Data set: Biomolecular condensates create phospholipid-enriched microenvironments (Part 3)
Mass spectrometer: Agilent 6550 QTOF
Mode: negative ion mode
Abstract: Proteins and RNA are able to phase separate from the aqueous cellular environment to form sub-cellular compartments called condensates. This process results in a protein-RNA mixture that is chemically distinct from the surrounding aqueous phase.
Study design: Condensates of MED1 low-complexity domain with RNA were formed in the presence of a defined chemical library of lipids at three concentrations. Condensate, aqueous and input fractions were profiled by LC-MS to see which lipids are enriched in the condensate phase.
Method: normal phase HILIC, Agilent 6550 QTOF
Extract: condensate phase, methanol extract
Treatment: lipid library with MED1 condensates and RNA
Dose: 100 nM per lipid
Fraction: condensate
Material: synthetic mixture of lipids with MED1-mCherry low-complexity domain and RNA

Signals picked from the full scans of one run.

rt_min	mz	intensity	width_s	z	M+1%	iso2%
25.89	271.151	3.7e3	4	-	-	-
25.90	381.011	4.0e4	6	-	-	-
25.90	352.944	2.9e4	3	-	-	-
25.90	404.951	2.7e4	5	-	-	-
25.90	252.133	2.5e4	187	-	-	-
25.90	418.031	2.4e4	11	-	-	-
25.90	237.147	2.4e4	161	-	-	-
25.90	219.102	2.3e4	5	1	24	-
25.90	254.969	2.2e4	3	-	-	-
25.90	407.152	2.1e4	7	-	-	-
25.90	194.090	2.0e4	163	-	-	-
25.90	229.012	2.0e4	5	-	-	-
25.90	179.071	1.8e4	118	-	-	-
25.90	167.071	1.8e4	71	-	-	-
25.90	325.166	1.7e4	116	-	-	-
25.90	208.142	1.7e4	179	-	-	-
25.90	265.180	1.7e4	125	-	-	-
25.90	339.181	1.7e4	97	-	-	-
25.90	263.164	1.4e4	6	-	-	-
25.90	367.177	1.4e4	56	-	-	-
25.90	478.988	1.4e4	4	-	-	-
25.90	142.975	1.4e4	5	-	-	-
25.90	283.059	1.4e4	5	-	-	-
25.90	197.081	1.3e4	134	-	-	-
25.90	228.134	1.3e4	5	-	-	-
25.90	345.053	1.3e4	11	-	-	-
25.90	283.118	1.2e4	26	-	-	-
25.90	279.160	1.2e4	102	-	-	-
25.90	231.139	1.1e4	59	-	-	-
25.90	266.150	1.1e4	35	-	-	-
25.90	254.147	1.0e4	29	-	-	-
25.90	238.996	1.0e4	12	-	-	-
25.90	351.180	1.0e4	29	-	-	-
25.90	270.142	9.8e3	39	-	-	-
25.90	212.137	9.6e3	38	-	-	-
25.90	502.928	9.5e3	4	-	-	-
25.90	341.196	9.5e3	18	-	-	-
25.90	213.113	9.3e3	15	-	-	-
25.90	225.078	9.1e3	24	-	-	-
25.90	267.123	9.0e3	17	-	-	-
25.90	249.113	8.8e3	19	-	-	-
25.90	255.123	8.7e3	42	-	-	-
25.90	266.112	8.6e3	13	-	-	-
25.90	299.149	8.5e3	27	-	-	-
25.90	421.163	8.2e3	6	-	-	-
25.90	749.011	8.1e3	7	-	-	-
25.90	353.197	8.0e3	6	-	-	-
25.90	151.038	7.9e3	7	-	-	-
25.90	383.011	7.9e3	6	-	-	-
25.90	226.146	7.9e3	20	-	-	-
25.90	285.170	7.7e3	47	-	-	-
25.90	253.106	7.7e3	10	-	-	-
25.90	336.975	7.5e3	7	-	-	-
25.90	313.165	7.3e3	19	-	-	-
25.90	341.161	6.6e3	18	-	-	-
25.90	138.020	6.6e3	19	-	-	-
25.90	165.092	6.6e3	21	-	-	-
25.90	434.948	6.2e3	6	-	-	-
25.90	280.161	6.2e3	14	-	-	-
25.90	355.174	5.8e3	9	-	-	-
25.90	786.968	5.6e3	4	-	-	-
25.90	289.179	5.1e3	13	-	-	-
25.90	196.985	4.9e3	8	-	-	-
25.90	284.158	4.4e3	8	-	-	-
25.90	221.081	4.3e3	9	-	-	-
25.90	221.154	4.3e3	17	-	-	-
25.92	235.161	1.4e4	116	-	-	-
25.92	151.076	1.3e4	93	-	-	-
25.92	711.056	1.2e4	8	-	-	-
25.92	115.040	1.1e4	69	-	-	-
25.92	697.041	8.3e3	9	-	-	-
25.92	416.023	5.3e3	19	-	-	-
25.94	103.023	2.1e4	102	-	-	-
25.94	673.100	2.0e4	13	-	-	-
25.94	399.200	1.8e4	176	-	-	-
25.94	131.071	1.5e4	170	-	-	-
25.94	117.056	1.5e4	15	-	-	-
25.94	416.198	1.5e4	87	-	-	-
25.94	163.040	1.4e4	90	-	-	-
25.94	132.036	1.2e4	90	-	-	-
25.94	347.168	1.2e4	51	-	-	-
25.94	428.213	1.0e4	39	-	-	-
25.94	398.203	9.8e3	22	-	-	-
25.94	162.043	9.7e3	57	-	-	-
25.94	413.207	8.8e3	20	-	-	-
25.94	695.082	8.1e3	19	-	-	-
25.94	173.081	7.9e3	36	-	-	-
25.94	101.024	7.2e3	20	-	-	-
25.94	137.025	6.4e3	16	-	-	-
25.95	635.144	3.1e4	65	-	-	-
25.95	351.021	2.2e4	46	-	-	-
25.95	659.084	2.1e4	20	-	-	-
25.95	159.066	1.6e4	172	-	-	-
25.95	365.034	1.4e4	40	-	-	-
25.95	359.012	1.2e4	15	-	-	-
25.95	649.158	1.1e4	17	-	-	-
25.95	681.067	6.7e3	20	-	-	-
25.97	347.003	1.6e4	180	-	-	-
25.97	158.940	1.6e4	116	-	-	-
25.97	280.042	7.9e3	6	-	-	-
25.97	34.968	7.6e3	21	-	-	-
25.97	118.035	6.8e3	26	-	-	-
25.99	203.035	9.7e3	52	-	-	-
25.99	100.012	9.2e3	30	-	-	-
25.99	320.058	6.4e3	4	-	-	-
26.00	203.946	1.1e4	61	-	-	-
26.00	285.076	8.7e3	19	-	-	-
26.00	139.998	7.8e3	16	-	-	-
26.00	153.013	6.7e3	5	-	-	-
26.00	255.194	5.9e3	20	-	-	-
26.02	657.126	2.2e4	38	-	-	-
26.02	308.044	1.7e4	161	-	-	-
26.02	973.155	1.1e4	41	-	-	-
26.02	325.196	1.0e4	76	-	-	-
26.02	287.037	1.0e4	38	-	-	-
26.02	223.012	9.3e3	11	-	-	-
26.04	192.032	2.8e4	107	-	-	-
26.04	208.032	7.9e3	10	-	-	-
26.04	115.004	7.8e3	38	-	-	-
26.04	644.114	7.5e3	7	-	-	-
26.04	366.014	7.5e3	15	-	-	-
26.04	421.106	7.1e3	12	-	-	-
26.04	419.032	7.0e3	17	-	-	-
26.05	297.006	1.7e4	152	-	-	-
26.05	622.132	1.5e4	82	-	-	-
26.05	295.011	1.1e4	45	-	-	-
26.05	951.173	9.1e3	28	-	-	-
26.05	636.147	8.5e3	18	-	-	-
26.05	247.039	7.7e3	19	-	-	-
26.07	350.052	1.9e4	154	-	-	-
26.07	157.088	1.4e4	87	-	-	-
26.07	172.029	7.5e3	35	-	-	-
26.07	351.122	7.1e3	17	-	-	-
26.07	664.116	6.3e3	7	-	-	-
26.09	237.035	2.1e4	22	-	-	-
26.09	236.038	1.9e4	98	-	-	-
26.09	408.992	7.8e3	39	-	-	-
26.09	143.034	7.2e3	35	-	-	-
26.10	193.012	1.5e4	9	-	-	-
26.10	332.041	1.2e4	89	-	-	-
26.10	102.006	8.0e3	11	-	-	-
26.12	276.168	1.1e4	80	-	-	-
26.12	161.020	9.6e3	27	-	-	-
26.12	971.198	9.1e3	27	-	-	-
26.12	348.057	8.9e3	33	-	-	-
26.14	187.096	1.1e4	60	-	-	-
26.15	674.040	8.6e3	23	-	-	-
26.15	131.945	8.4e3	27	-	-	-
26.15	407.024	8.0e3	17	-	-	-
26.17	643.111	2.9e4	74	-	-	-
26.17	623.130	7.8e3	15	-	-	-
26.18	173.027	1.9e4	180	-	-	-
26.18	249.033	9.0e3	10	-	-	-
26.18	308.106	7.9e3	27	-	-	-
26.18	254.995	7.9e3	18	-	-	-
26.20	358.995	9.6e3	7	-	-	-
26.20	359.017	9.5e3	7	-	-	-
26.20	465.112	8.4e3	30	-	-	-
26.20	196.026	7.5e3	35	-	-	-
26.22	349.057	1.9e4	148	-	-	-
26.22	87.008	9.9e3	30	-	-	-
26.22	359.008	9.5e3	19	-	-	-
26.22	251.012	7.5e3	14	-	-	-
26.23	288.034	1.4e4	90	-	-	-
26.23	204.033	8.9e3	27	-	-	-
26.23	333.037	8.3e3	24	-	-	-
26.23	247.043	8.0e3	7	-	-	-
26.25	237.055	3.9e4	13	-	-	-
26.25	345.151	1.1e4	48	-	-	-
26.25	444.108	8.1e3	21	-	-	-
26.27	205.023	1.0e4	23	-	-	-
26.27	387.083	7.7e3	10	-	-	-
26.28	146.012	1.8e4	157	-	-	-
26.28	103.039	9.3e3	26	-	-	-
26.28	290.036	8.4e3	9	-	-	-
26.28	179.016	8.2e3	14	-	-	-
26.30	145.014	1.1e4	42	-	-	-
26.30	215.041	1.0e4	9	-	-	-
26.30	949.216	8.2e3	23	-	-	-
26.30	157.061	7.8e3	21	-	-	-
26.32	207.996	9.1e3	29	-	-	-
26.32	343.004	8.7e3	29	-	-	-
26.33	383.206	1.3e4	108	-	-	-
26.35	341.009	1.6e4	162	-	-	-
26.35	633.186	1.5e4	109	-	-	-
26.35	223.010	1.1e4	63	-	-	-
26.35	165.019	9.6e3	13	-	-	-
26.37	417.073	1.0e4	92	-	-	-
26.37	259.079	1.0e4	48	-	-	-
26.37	289.030	9.7e3	37	-	-	-
26.37	281.041	8.6e3	35	-	-	-
26.38	153.010	8.8e3	21	-	-	-
26.38	421.105	7.9e3	10	-	-	-
26.40	180.991	1.2e4	81	-	-	-
26.42	113.989	9.7e3	47	-	-	-
26.42	34.968	8.3e3	6	-	-	-
26.43	326.990	1.3e4	6	-	-	-
26.43	289.218	1.0e4	9	-	-	-
26.45	957.182	1.7e4	133	-	-	-
26.45	235.133	9.5e3	11	-	-	-
